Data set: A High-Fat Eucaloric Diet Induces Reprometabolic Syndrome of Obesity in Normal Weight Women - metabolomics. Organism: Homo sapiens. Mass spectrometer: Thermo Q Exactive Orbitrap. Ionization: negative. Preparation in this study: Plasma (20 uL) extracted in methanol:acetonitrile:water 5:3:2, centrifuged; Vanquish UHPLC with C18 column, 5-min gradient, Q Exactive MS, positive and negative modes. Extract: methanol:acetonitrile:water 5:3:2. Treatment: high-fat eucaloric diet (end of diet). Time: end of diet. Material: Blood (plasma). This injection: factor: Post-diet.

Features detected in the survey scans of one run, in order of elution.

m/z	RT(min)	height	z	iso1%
168.042	3.88	7.2e4	-	-
176.082	3.88	6.9e4	-	-
115.014	3.88	6.8e4	-	-
242.080	3.88	6.8e4	-	-
131.045	3.88	6.7e4	-	-
85.039	3.88	6.7e4	-	-
219.088	3.88	6.6e4	-	-
147.055	3.88	6.5e4	-	-
126.066	3.88	6.4e4	-	-
165.041	3.88	6.2e4	-	-
203.057	3.88	5.9e4	-	-
152.082	3.88	5.8e4	-	-
179.093	3.88	5.7e4	-	-
94.003	3.88	5.4e4	-	-
175.098	3.88	4.8e4	-	-
221.067	3.88	4.8e4	-	-
162.030	3.88	4.5e4	-	-
218.104	3.88	4.3e4	-	-
116.923	3.89	2.9e5	-	-
228.064	3.89	6.6e4	-	-
555.350	3.89	2.2e5	1	19
199.062	3.90	3.9e4	-	-
302.964	3.90	3.2e4	-	-
174.954	3.91	4.8e5	-	-
177.967	3.91	3.9e5	-	-
221.958	3.91	3.9e5	-	-
257.925	3.91	3.7e5	-	-
203.023	3.91	1.9e5	-	-
206.944	3.91	1.9e5	-	-
202.025	3.91	1.5e5	-	-
130.086	3.91	9.6e4	-	-
244.925	3.91	8.5e4	-	-
142.943	3.91	8.4e4	-	-
276.874	3.91	6.9e4	-	-
146.054	3.91	6.7e4	-	-
98.971	3.91	6.6e4	-	-
106.043	3.91	6.5e4	-	-
149.936	3.91	6.5e4	-	-
104.034	3.91	6.0e4	-	-
236.878	3.91	4.9e4	-	-
230.909	3.91	4.9e4	-	-
151.070	3.91	4.3e4	-	-
304.980	3.91	4.1e4	-	-
161.010	3.91	4.1e4	-	-
242.176	3.91	4.0e4	-	-
243.100	3.91	3.8e4	-	-
233.924	3.91	3.6e4	-	-
134.896	3.91	3.4e4	-	-
292.946	3.92	6.0e4	-	-
290.964	3.92	6.0e4	-	-
274.880	3.92	5.8e4	-	-
240.945	3.92	5.0e4	-	-
240.982	3.92	4.7e4	-	-
213.935	3.92	3.8e4	-	-
162.930	3.92	3.8e4	-	-
220.960	3.92	4.6e5	-	-
72.992	3.92	2.2e5	-	-
207.942	3.92	1.5e5	-	-
238.969	3.92	7.4e4	-	-
146.994	3.92	5.0e4	-	-
300.912	3.92	4.3e4	-	-
269.013	3.92	4.1e4	-	-
172.051	3.92	3.8e4	-	-
164.947	3.92	3.3e4	-	-
242.941	3.92	3.1e4	-	-
232.925	3.93	2.3e5	-	-
222.955	3.93	2.0e5	-	-
176.949	3.93	1.9e5	-	-
163.952	3.93	1.6e5	-	-
254.997	3.93	4.8e4	-	-
192.928	3.93	4.6e4	-	-
137.966	3.93	3.6e4	-	-
164.071	3.93	3.0e4	-	-
260.902	3.93	3.3e4	-	-
240.077	3.93	2.7e4	-	-
273.883	3.94	3.3e4	-	-
162.967	3.94	7.5e4	-	-
129.003	3.94	4.0e4	-	-
122.974	3.95	5.7e4	-	-
174.863	3.95	5.5e4	-	-
130.964	3.96	7.3e4	-	-
146.922	3.96	5.6e4	-	-
218.006	3.96	4.0e4	-	-
132.029	3.97	9.5e4	-	-
213.898	3.97	4.0e4	-	-
158.978	3.97	3.2e5	1	15
243.909	3.97	2.8e5	-	-
189.007	3.97	1.4e5	-	-
275.881	3.97	1.2e5	-	-
188.009	3.97	1.1e5	-	-
162.934	3.97	1.1e5	-	-
211.919	3.97	9.3e4	-	-
125.071	3.97	5.4e4	-	-
161.936	3.97	3.9e4	-	-
171.019	3.97	3.2e4	-	-
228.064	3.97	3.2e4	-	-
132.959	3.97	2.9e4	-	-
98.954	3.98	9.1e4	-	-
136.990	3.98	7.8e4	-	-
310.902	3.98	6.7e4	-	-
193.926	3.98	4.7e4	-	-
312.898	3.98	4.3e4	-	-
127.039	3.98	3.7e4	-	-
188.949	3.98	3.6e4	-	-
199.883	3.98	2.9e4	-	-
126.018	3.98	2.6e4	-	-
160.938	3.99	2.7e5	-	-
234.920	3.99	1.6e5	-	-
176.970	3.99	1.1e5	-	-
103.039	3.99	8.1e4	-	-
208.940	3.99	7.3e4	-	-
292.891	3.99	5.5e4	-	-
242.930	3.99	4.5e4	-	-
130.956	3.99	3.9e4	-	-
148.918	3.99	2.6e4	-	-
161.913	3.99	1.8e5	-	-
210.900	3.99	4.2e4	-	-
191.947	3.99	3.5e4	-	-
102.932	3.99	3.0e4	-	-
289.897	4.00	8.1e4	-	-
116.948	4.00	6.5e4	-	-
164.934	4.00	4.8e4	-	-
212.901	4.00	3.4e4	-	-
182.950	4.00	3.4e4	-	-
113.059	4.00	3.2e4	-	-
114.987	4.00	2.5e4	-	-
77.013	4.00	2.5e4	-	-
316.890	4.00	6.1e4	-	-
178.950	4.00	3.7e4	-	-
203.067	4.00	3.5e4	-	-
261.073	4.01	3.5e4	-	-
135.894	4.02	2.6e5	-	-
196.885	4.02	2.2e5	-	-
137.891	4.02	8.8e4	-	-
258.940	4.02	4.8e4	-	-
182.961	4.02	3.9e4	-	-
203.990	4.02	3.3e4	-	-
212.917	4.02	2.7e4	-	-
132.039	4.03	3.6e4	-	-
201.858	4.03	3.5e4	-	-
150.889	4.03	3.3e4	-	-
199.073	4.03	3.2e4	-	-
215.093	4.03	3.0e4	-	-
151.070	4.04	3.9e4	-	-
179.093	4.04	3.4e4	-	-
108.038	4.04	3.4e4	-	-
147.920	4.04	3.4e4	-	-
172.070	4.04	3.1e4	-	-
200.858	4.04	1.5e5	-	-
199.919	4.04	5.5e4	-	-
164.065	4.04	3.1e4	-	-
217.854	4.05	3.3e5	-	-
141.985	4.05	6.2e4	-	-
106.043	4.05	4.9e4	-	-
196.910	4.05	3.8e4	-	-
160.070	4.05	2.8e4	-	-
229.930	4.05	2.8e4	-	-
112.003	4.05	2.5e4	-	-
174.946	4.06	3.7e5	-	-
175.062	4.06	2.4e5	-	-
160.051	4.06	1.7e5	-	-
78.958	4.06	1.4e5	-	-
132.899	4.06	1.3e5	-	-
173.046	4.06	1.1e5	-	-
117.020	4.06	6.6e4	-	-
155.035	4.06	6.1e4	-	-
115.006	4.06	4.2e4	-	-
258.923	4.06	4.1e4	-	-
232.084	4.06	3.8e4	-	-
129.045	4.06	3.4e4	-	-
149.071	4.06	3.3e4	-	-
170.046	4.06	3.1e4	-	-
243.100	4.06	3.1e4	-	-
341.796	4.06	3.0e4	-	-
178.073	4.06	2.9e4	-	-
210.921	4.06	7.6e4	-	-
200.057	4.06	4.1e4	-	-
242.911	4.06	4.0e4	-	-
213.078	4.06	3.7e4	-	-
186.067	4.06	2.9e4	-	-
214.859	4.07	1.7e5	-	-
292.837	4.07	1.1e5	-	-
218.852	4.07	1.0e5	-	-
197.903	4.07	8.8e4	-	-
174.066	4.07	8.7e4	-	-
288.899	4.07	7.4e4	-	-
290.895	4.07	5.3e4	-	-
199.850	4.07	4.7e4	-	-
131.070	4.07	4.2e4	-	-
153.913	4.07	3.4e4	-	-
154.974	4.07	2.7e4	-	-
196.894	4.07	1.1e5	-	-
274.884	4.07	8.4e4	-	-
196.905	4.07	6.1e4	-	-
276.879	4.07	4.3e4	-	-
293.892	4.07	3.5e4	-	-
156.077	4.07	3.1e4	-	-
133.922	4.07	2.6e4	-	-
316.779	4.09	1.4e5	1	29
256.927	4.09	8.1e4	-	-
176.894	4.09	3.6e4	-	-
201.904	4.09	3.2e4	-	-
198.901	4.09	2.8e4	-	-
88.987	4.09	1.8e5	-	-
117.931	4.09	3.7e4	-	-
192.964	4.09	2.7e4	-	-
138.909	4.09	2.5e4	-	-
242.105	4.09	2.3e4	-	-
270.943	4.10	8.0e4	-	-
206.961	4.10	2.9e4	-	-
195.088	4.10	2.7e4	-	-
293.837	4.10	2.1e4	-	-
307.908	4.10	3.9e4	-	-
111.038	4.10	3.1e4	-	-
204.928	4.10	2.8e4	-	-
246.100	4.11	2.6e4	-	-
170.978	4.11	2.3e4	-	-
340.796	4.11	1.8e5	-	-
285.990	4.11	1.4e5	-	-
338.795	4.11	1.4e5	-	-
334.798	4.11	9.6e4	-	-
339.797	4.11	8.6e4	-	-
212.917	4.11	3.1e4	-	-
99.006	4.11	2.4e4	-	-
337.797	4.12	1.3e5	-	-
336.796	4.12	7.3e4	-	-
342.799	4.12	6.0e4	-	-
286.998	4.12	4.2e4	-	-
84.019	4.14	7.7e4	-	-
123.030	4.14	3.4e4	-	-
238.870	4.14	2.0e5	-	-
169.908	4.14	3.6e4	-	-
246.887	4.14	3.1e4	-	-
150.937	4.14	2.7e4	-	-
146.046	4.14	2.7e4	-	-
223.083	4.14	2.4e4	-	-
121.039	4.15	3.5e5	-	-
140.045	4.15	2.4e5	-	-
119.024	4.15	2.0e5	-	-
133.040	4.15	1.7e5	-	-
161.046	4.15	1.4e5	-	-
187.062	4.15	1.2e5	-	-
191.019	4.15	1.0e5	-	-
135.030	4.15	9.9e4	-	-
158.035	4.15	5.8e4	-	-
167.057	4.15	5.6e4	-	-
199.062	4.15	4.4e4	-	-
177.041	4.15	4.3e4	-	-
202.903	4.15	3.4e4	-	-
77.013	4.15	3.2e4	-	-
226.073	4.15	3.0e4	-	-
215.093	4.15	2.9e4	-	-
230.068	4.15	2.5e4	-	-
241.084	4.15	2.4e4	-	-
192.088	4.15	2.4e4	-	-
210.088	4.15	2.3e4	-	-
94.028	4.16	1.1e5	-	-
90.008	4.16	1.0e5	-	-
132.019	4.16	5.0e4	-	-
108.044	4.16	4.8e4	-	-
84.021	4.16	4.6e4	-	-
181.072	4.16	3.9e4	-	-
208.072	4.16	3.5e4	-	-
96.044	4.16	3.4e4	-	-
221.068	4.16	2.9e4	-	-
185.046	4.16	3.9e4	-	-
150.889	4.16	2.6e4	-	-
190.062	4.17	6.5e4	-	-
172.051	4.17	5.2e4	-	-
204.904	4.17	4.7e4	-	-
218.068	4.17	4.2e4	-	-
163.050	4.17	4.0e4	-	-
206.068	4.17	3.1e4	-	-
145.040	4.17	2.8e4	-	-
164.934	4.17	2.6e4	-	-
159.014	4.17	1.0e5	-	-
124.039	4.17	4.5e4	-	-
142.061	4.17	3.8e4	-	-
198.905	4.17	2.8e4	-	-
90.026	4.17	2.5e4	-	-
168.910	4.17	2.5e4	-	-
94.982	4.17	2.4e4	-	-
99.007	4.17	2.3e4	-	-
181.966	4.17	2.3e4	-	-
98.035	4.18	1.6e5	-	-
178.950	4.18	3.0e4	-	-
161.893	4.19	3.3e5	-	-
236.870	4.19	1.3e5	-	-
196.977	4.19	3.7e4	-	-
258.942	4.19	3.4e4	-	-
255.949	4.19	3.3e4	-	-
165.066	4.19	3.2e4	-	-
170.978	4.19	2.8e4	-	-
237.992	4.19	6.7e4	-	-
207.088	4.19	4.3e4	-	-
194.057	4.19	4.1e4	-	-
241.933	4.19	4.0e4	-	-
256.946	4.19	3.8e4	-	-
209.068	4.19	3.0e4	-	-
189.041	4.19	2.8e4	-	-
183.077	4.19	2.3e4	-	-
236.992	4.20	4.5e5	-	-
144.998	4.20	1.6e5	-	-
130.982	4.20	8.7e4	-	-
238.990	4.20	8.3e4	-	-
167.045	4.20	5.0e4	-	-
212.937	4.20	3.9e4	-	-
198.918	4.20	3.4e4	-	-
156.907	4.20	3.4e4	-	-
134.895	4.20	2.8e4	-	-
195.982	4.20	2.2e4	-	-
242.911	4.20	2.7e4	-	-
116.961	4.20	2.4e4	-	-
184.903	4.20	2.4e4	-	-
262.819	4.20	2.4e4	-	-
136.039	4.21	2.2e4	-	-
223.977	4.22	1.2e5	-	-
209.961	4.22	9.2e4	-	-
117.003	4.22	5.0e4	-	-
272.959	4.22	4.0e4	-	-
129.003	4.22	2.8e4	-	-
158.892	4.22	3.3e5	-	-
240.933	4.22	2.2e5	-	-
254.949	4.22	1.7e5	-	-
224.974	4.22	1.3e5	-	-
134.959	4.22	1.2e5	-	-
230.948	4.22	2.9e4	-	-
230.909	4.22	2.5e4	-	-
114.987	4.22	2.2e4	-	-
117.931	4.23	2.0e4	-	-
194.981	4.24	1.3e5	-	-
203.029	4.24	2.0e4	-	-
164.895	4.25	3.3e5	-	-
240.871	4.25	3.1e5	-	-
234.872	4.25	1.9e5	-	-
180.965	4.25	1.6e5	-	-
242.873	4.25	1.2e5	-	-
112.039	4.25	1.2e5	-	-
210.958	4.25	1.1e5	-	-
135.019	4.25	1.0e5	-	-
152.970	4.25	8.2e4	-	-
182.056	4.25	5.3e4	-	-
258.943	4.25	3.3e4	-	-
131.045	4.25	3.0e4	-	-
183.077	4.25	2.2e4	-	-
156.066	4.25	1.9e4	-	-
168.910	4.25	1.9e4	-	-
117.019	4.25	4.0e4	-	-
136.014	4.25	3.9e4	-	-
108.027	4.25	3.6e4	-	-
196.072	4.25	3.4e4	-	-
221.068	4.25	2.6e4	-	-
126.038	4.25	2.5e4	-	-
96.027	4.25	2.3e4	-	-
256.866	4.26	2.1e4	-	-
252.970	4.28	4.1e4	-	-
131.045	4.28	3.1e4	-	-
189.975	4.30	2.3e4	-	-
144.040	4.32	2.4e4	-	-
307.908	4.32	1.9e4	-	-
160.976	4.33	2.4e5	-	-
237.871	4.33	2.1e5	-	-
174.991	4.33	1.6e5	-	-
146.960	4.33	1.5e5	-	-
239.871	4.33	1.2e5	-	-
224.938	4.33	9.1e4	-	-
238.954	4.33	8.0e4	-	-
118.965	4.33	7.2e4	-	-
132.981	4.33	5.8e4	-	-
256.911	4.33	3.4e4	-	-
260.902	4.33	3.2e4	-	-
214.896	4.33	2.7e4	-	-
262.819	4.33	2.4e4	-	-
139.943	4.33	2.1e4	-	-
259.819	4.33	2.0e4	-	-
206.980	4.33	2.0e4	-	-
192.948	4.33	1.9e4	-	-
196.943	4.34	4.8e4	-	-
192.964	4.34	2.1e4	-	-
172.885	4.35	3.5e4	-	-
90.970	4.35	3.2e4	-	-
200.880	4.35	3.1e4	-	-
270.926	4.36	2.2e4	-	-
100.998	4.37	1.4e5	-	-
150.937	4.39	4.4e4	-	-
178.932	4.39	3.9e4	-	-
117.931	4.39	3.0e4	-	-
312.898	4.39	2.0e4	-	-
168.948	4.39	3.2e4	-	-
190.928	4.39	2.3e4	-	-
99.990	4.39	2.1e4	-	-
256.847	4.40	2.1e4	-	-
117.931	4.44	2.4e4	-	-
269.983	4.44	2.0e4	-	-
221.068	4.44	1.9e4	-	-
116.924	4.48	6.8e4	-	-
83.026	4.51	2.4e4	-	-
116.924	4.53	3.9e4	-	-
115.002	4.56	2.1e4	-	-
94.982	4.57	1.9e4	-	-
94.976	4.59	2.1e4	-	-
118.926	4.62	2.7e5	-	-
118.926	4.67	2.3e5	-	-
116.924	4.70	5.6e4	-	-
118.926	4.76	2.0e5	-	-
118.926	4.81	2.3e5	-	-
